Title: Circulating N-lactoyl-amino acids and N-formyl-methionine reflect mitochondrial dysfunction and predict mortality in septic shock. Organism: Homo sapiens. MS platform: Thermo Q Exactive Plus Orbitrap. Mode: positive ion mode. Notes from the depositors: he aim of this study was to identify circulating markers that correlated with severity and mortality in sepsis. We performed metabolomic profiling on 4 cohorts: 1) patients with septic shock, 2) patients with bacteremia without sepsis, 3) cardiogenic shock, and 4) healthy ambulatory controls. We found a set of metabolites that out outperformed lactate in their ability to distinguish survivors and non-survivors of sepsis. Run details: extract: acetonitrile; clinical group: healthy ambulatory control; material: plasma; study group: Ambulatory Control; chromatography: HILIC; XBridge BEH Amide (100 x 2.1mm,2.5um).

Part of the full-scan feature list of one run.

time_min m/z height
7.62 164.921 1.1e5
7.62 234.918 9.5e4
7.62 244.166 6.8e4
7.62 258.980 5.1e4
7.66 184.920 5.7e4
7.66 242.642 4.9e4
7.75 233.150 5.5e4
7.79 168.946 1.2e5
7.79 226.905 5.5e4
7.81 144.928 4.5e5
7.81 188.140 3.3e5
7.81 100.112 2.1e5
7.81 186.912 1.2e5
7.81 239.002 1.0e5
7.81 279.686 4.6e4
7.81 228.146 4.1e4
7.84 361.020 7.1e4
7.86 78.956 6.1e4
7.90 142.948 6.1e5
7.90 221.150 2.0e5
7.90 289.151 1.9e5
7.90 293.171 1.1e5
7.90 389.973 1.1e5
7.90 262.907 9.0e4
7.90 123.085 6.4e4
7.90 284.889 4.6e4
7.92 180.904 1.3e5
7.92 204.134 1.0e5
7.95 164.930 4.5e5
7.97 75.055 5.1e5
7.97 220.926 1.8e5
7.97 144.113 1.4e5
7.97 190.132 1.2e5
7.97 242.908 6.3e4
7.97 224.139 4.8e4
7.97 457.022 4.2e4
7.97 202.886 4.2e4
7.99 88.076 5.1e5
7.99 70.065 3.6e5
7.99 211.117 6.4e4
7.99 250.988 5.3e4
7.99 260.172 4.7e4
7.99 142.061 4.4e4
7.99 405.947 4.2e4
8.01 74.097 3.0e5
8.01 174.124 1.3e5
8.01 99.067 9.4e4
8.03 158.092 7.4e5
8.03 112.087 2.9e5
8.03 175.197 2.6e5
8.03 175.104 2.1e5
8.03 217.053 7.4e4
8.03 325.047 5.2e4
8.03 301.086 4.1e4
8.05 219.083 8.1e5
8.05 175.129 4.7e5
8.05 145.108 2.8e5
8.05 235.057 1.9e5
8.05 129.113 1.6e5
8.05 295.078 1.4e5
8.05 241.065 1.2e5
8.05 85.076 1.2e5
8.05 253.096 1.1e5
8.05 173.862 1.0e5
8.05 179.090 1.0e5
8.05 176.389 1.0e5
8.05 148.108 8.4e4
8.05 491.169 8.0e4
8.05 146.093 7.6e4
8.05 415.176 6.9e4
8.05 174.088 6.8e4
8.05 542.102 5.8e4
8.05 513.151 5.7e4
8.05 259.076 5.3e4
8.05 373.155 5.2e4
8.05 257.039 4.9e4
8.05 351.172 4.8e4
8.05 511.173 4.4e4
8.05 409.169 4.1e4
8.07 371.212 3.4e5
8.07 157.108 1.6e5
8.07 393.194 1.0e5
8.07 520.121 8.8e4
8.07 131.129 5.2e4
8.07 333.034 4.2e4
8.09 158.093 9.4e5
8.09 349.230 9.1e5
8.09 213.075 3.6e5
8.09 74.096 2.7e5
8.09 112.087 2.5e5
8.09 177.061 2.4e5
8.09 275.038 5.9e4
8.09 218.150 5.1e4
8.09 116.082 5.1e4
8.09 132.077 4.1e4
8.11 246.181 8.2e5
8.11 75.055 5.0e5
8.11 134.101 3.7e5
8.11 100.076 2.1e5
8.11 114.103 1.0e5
8.11 256.300 9.7e4
8.11 173.103 6.3e4
8.11 489.192 6.1e4
8.11 123.594 4.9e4
8.13 70.065 6.2e5
8.13 129.102 4.4e5
8.13 252.134 4.0e5
8.13 98.096 3.8e5
8.13 161.120 1.9e5
8.13 145.108 1.5e5
8.13 98.060 8.3e4
8.13 87.079 7.6e4
8.15 117.074 3.5e5
8.15 175.132 2.9e5
8.15 175.043 2.4e5
8.15 74.023 1.4e5
8.15 365.188 1.2e5
8.15 175.200 1.2e5
8.15 97.076 1.0e5
8.15 73.063 8.0e4
8.15 116.075 7.3e4
8.15 357.222 5.0e4
8.17 191.139 9.4e5
8.17 102.091 6.8e5
8.17 183.110 6.8e5
8.17 175.109 4.4e5
8.17 80.050 3.8e5
8.17 144.102 3.7e5
8.17 175.040 2.3e5
8.17 205.092 2.1e5
8.17 147.106 1.8e5
8.17 175.134 1.5e5
8.17 192.080 1.4e5
8.17 143.118 1.0e5
8.17 351.197 1.0e5
8.17 527.252 9.7e4
8.17 373.179 8.2e4
8.17 159.611 7.5e4
8.17 199.084 6.7e4
8.17 463.161 6.2e4
8.17 239.106 5.8e4
8.17 221.066 5.5e4
8.17 125.107 5.4e4
8.17 387.170 5.0e4
8.17 147.052 4.9e4
8.17 135.101 4.8e4
8.17 128.082 4.7e4
8.19 98.096 8.6e5
8.19 162.126 3.1e5
8.19 116.090 1.1e5
8.19 112.076 9.6e4
8.19 303.069 9.5e4
8.19 175.085 8.3e4
8.19 175.155 7.0e4
8.19 281.087 6.8e4
8.21 99.092 4.9e5
8.21 128.071 4.7e5
8.21 113.107 3.2e5
8.21 359.164 3.1e5
8.21 116.107 3.0e5
8.21 100.076 2.9e5
8.21 207.051 2.3e5
8.21 148.110 2.0e5
8.21 175.136 1.5e5
8.21 293.218 1.4e5
8.21 85.065 1.3e5
8.21 337.182 1.1e5
8.21 117.102 1.0e5
8.21 190.157 9.8e4
8.21 142.086 9.5e4
8.21 101.107 8.6e4
8.21 175.096 7.0e4
8.21 175.099 6.9e4
8.21 133.102 5.9e4
8.21 221.150 5.8e4
8.21 131.118 5.6e4
8.23 127.098 9.7e5
8.23 117.074 4.5e5
8.23 161.123 2.5e5
8.23 492.114 1.4e5
8.23 375.138 8.7e4
8.23 479.123 7.7e4
8.23 315.200 6.7e4
8.23 638.220 6.3e4
8.23 144.138 5.6e4
8.23 184.114 4.9e4
8.23 87.092 4.8e4
8.23 558.060 4.5e4
8.23 367.031 4.3e4
8.25 439.203 7.7e4
8.25 536.078 6.9e4
8.25 279.203 5.7e4
8.27 110.071 3.0e5
8.27 179.128 3.0e5
8.27 357.249 2.8e5
8.27 260.197 2.8e5
8.27 144.982 2.4e5
8.27 311.035 1.6e5
8.27 345.148 7.9e4
8.27 134.094 6.8e4
